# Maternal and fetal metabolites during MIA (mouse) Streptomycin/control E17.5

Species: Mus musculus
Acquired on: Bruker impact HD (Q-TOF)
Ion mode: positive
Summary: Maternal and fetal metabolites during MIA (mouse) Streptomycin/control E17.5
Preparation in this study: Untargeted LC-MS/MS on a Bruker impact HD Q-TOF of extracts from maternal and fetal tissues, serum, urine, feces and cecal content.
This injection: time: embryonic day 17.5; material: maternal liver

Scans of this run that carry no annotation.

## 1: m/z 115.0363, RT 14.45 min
#mass;int (%)
74.9342;7.2
90.9482;35.4
91.9502;5.3
100.9390;4.2
103.0105;8.7
105.0287;10.6
108.9596;7.6
115.0342;100.0

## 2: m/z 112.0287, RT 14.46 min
#mass;int (%)
82.9805;7.3
84.0164;6.3
88.0023;12.8
88.0232;7.7
90.0125;6.5
93.0188;29.9
97.0283;6.1
99.0209;19.9
106.0155;11.6
112.0281;100.0

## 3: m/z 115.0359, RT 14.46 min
#mass;int (%)
87.0416;14.9
90.9476;33.5
95.9699;5.0
100.9440;21.7
103.0254;10.9
115.0367;100.0

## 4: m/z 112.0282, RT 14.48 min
#mass;int (%)
84.0144;7.3
88.0147;5.9
93.0199;17.0
97.0098;7.3
98.0076;5.3
99.0208;32.2
102.0246;7.3
103.0280;6.3
106.0279;5.5
112.0281;100.0

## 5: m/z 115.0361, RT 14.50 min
#mass;int (%)
90.9476;12.4
93.0190;35.7
97.9695;12.4
97.9883;13.0
100.9299;16.1
104.0079;11.9
108.9558;20.7
110.9768;18.1
115.0374;100.0

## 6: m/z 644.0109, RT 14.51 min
#mass;int (%)
112.0298;8.4
126.0645;8.4
255.9886;7.6
430.8343;10.2
437.8940;10.5
514.9854;8.1
525.8373;10.2
553.5131;7.6
616.5390;9.4
644.0127;100.0

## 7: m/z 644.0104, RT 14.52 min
#mass;int (%)
115.0381;12.8
123.0598;12.8
293.3315;12.4
375.3282;14.5
476.8763;13.7
488.5109;12.4
544.1912;13.2
571.9666;15.4
572.9946;12.4
644.0193;100.0

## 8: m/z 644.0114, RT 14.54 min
#mass;int (%)
301.2928;9.7
445.5232;7.5
494.3286;8.0
527.0172;10.0
531.3499;8.3
554.9059;7.2
555.1332;8.0
560.5015;14.0
604.7768;7.7
644.0123;100.0

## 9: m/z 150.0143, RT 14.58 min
#mass;int (%)
97.0057;23.0
99.0077;28.0
126.0370;32.0
128.0179;43.0
130.9678;24.0
131.0053;26.0
132.0006;29.0
137.0202;27.0
138.0267;27.0
150.0143;100.0

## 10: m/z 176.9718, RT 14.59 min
#mass;int (%)
114.9692;36.8
131.0015;60.3
132.0345;37.5
141.0322;38.2
149.0136;97.8
150.0185;31.6
158.0005;30.1
158.9701;60.3
167.0234;100.0
176.9758;100.0

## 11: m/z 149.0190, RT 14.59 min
#mass;int (%)
107.9277;32.2
112.0053;39.3
116.9601;48.2
122.0108;46.4
127.0350;39.3
130.9286;42.8
132.0025;44.7
132.1004;100.0
138.0186;42.8
149.0194;85.7

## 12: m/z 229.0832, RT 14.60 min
#mass;int (%)
114.9712;26.6
128.9524;18.7
144.9582;14.7
163.9418;72.7
181.9523;100.0
186.9556;73.4
204.9677;87.4
207.0225;14.7
209.0605;33.4
229.0842;67.3

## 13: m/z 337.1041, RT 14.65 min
#mass;int (%)
115.9558;100.0
169.9263;81.8
204.9787;79.6
213.9299;72.7
227.9037;68.2
234.9145;65.9
236.9341;63.6
263.0061;65.9
313.0016;75.0
319.2935;70.5

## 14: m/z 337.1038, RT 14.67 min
#mass;int (%)
147.0274;8.5
193.9560;8.7
206.9936;9.0
239.0219;15.0
244.9487;13.7
268.1032;7.6
276.9963;7.6
289.9260;7.6
334.9283;8.2
337.1083;100.0

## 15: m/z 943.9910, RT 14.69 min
#mass;int (%)
113.0185;6.8
258.9179;6.8
490.2569;7.6
538.7073;9.4
678.8569;7.1
680.9936;8.5
700.8915;11.9
742.2171;8.8
815.7825;8.2
943.9954;100.0

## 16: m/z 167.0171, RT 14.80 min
#mass;int (%)
84.9596;100.0
114.9637;14.1
119.9622;15.5
120.0161;18.4
125.9861;7.9
143.9643;8.9
143.9975;24.0
156.0677;8.2
163.0470;11.2
163.9993;8.6

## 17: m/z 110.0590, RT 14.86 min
#mass;int (%)
87.0034;64.7
90.9945;24.4
93.0196;14.7
95.0282;17.3
96.0068;69.9
99.0114;39.7
107.8821;19.9
108.1304;7.7
110.0602;100.0

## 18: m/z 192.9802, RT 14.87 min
#mass;int (%)
109.0927;6.8
133.9700;6.8
139.9908;10.7
148.9885;37.6
156.0607;8.5
161.9597;8.3
162.9740;7.8
164.9864;52.7
179.9702;6.8
192.9798;100.0

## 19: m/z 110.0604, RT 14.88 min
#mass;int (%)
81.0364;19.8
86.9186;21.6
87.0037;100.0
93.0187;30.5
96.0095;44.3
100.0330;15.0
105.0164;12.6
110.0583;51.5

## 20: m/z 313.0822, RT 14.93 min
#mass;int (%)
130.9986;28.1
149.0133;22.1
149.0608;30.5
150.0640;21.7
154.0004;15.7
190.0033;16.9
193.0336;28.5
221.0331;24.9
239.0414;100.0
270.9897;13.3

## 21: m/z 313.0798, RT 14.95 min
#mass;int (%)
105.0318;19.5
131.0005;30.3
149.0135;41.0
149.0618;22.6
169.9690;12.3
193.0397;17.6
221.0331;24.5
239.0458;100.0
255.9989;11.5
260.0511;11.9

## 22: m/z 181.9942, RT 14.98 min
#mass;int (%)
97.9685;43.1
108.0439;8.8
111.9660;14.1
113.9641;34.0
117.9803;20.1
131.9742;40.6
141.9626;23.3
159.9680;100.0
170.9581;10.4
177.9755;22.6

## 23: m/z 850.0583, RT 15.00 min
#mass;int (%)
299.7924;14.8
355.9510;18.2
469.9865;17.2
519.7432;15.3
563.9756;15.8
655.9682;20.1
675.9771;17.2
807.9958;100.0
809.0228;34.4
850.0502;44.5
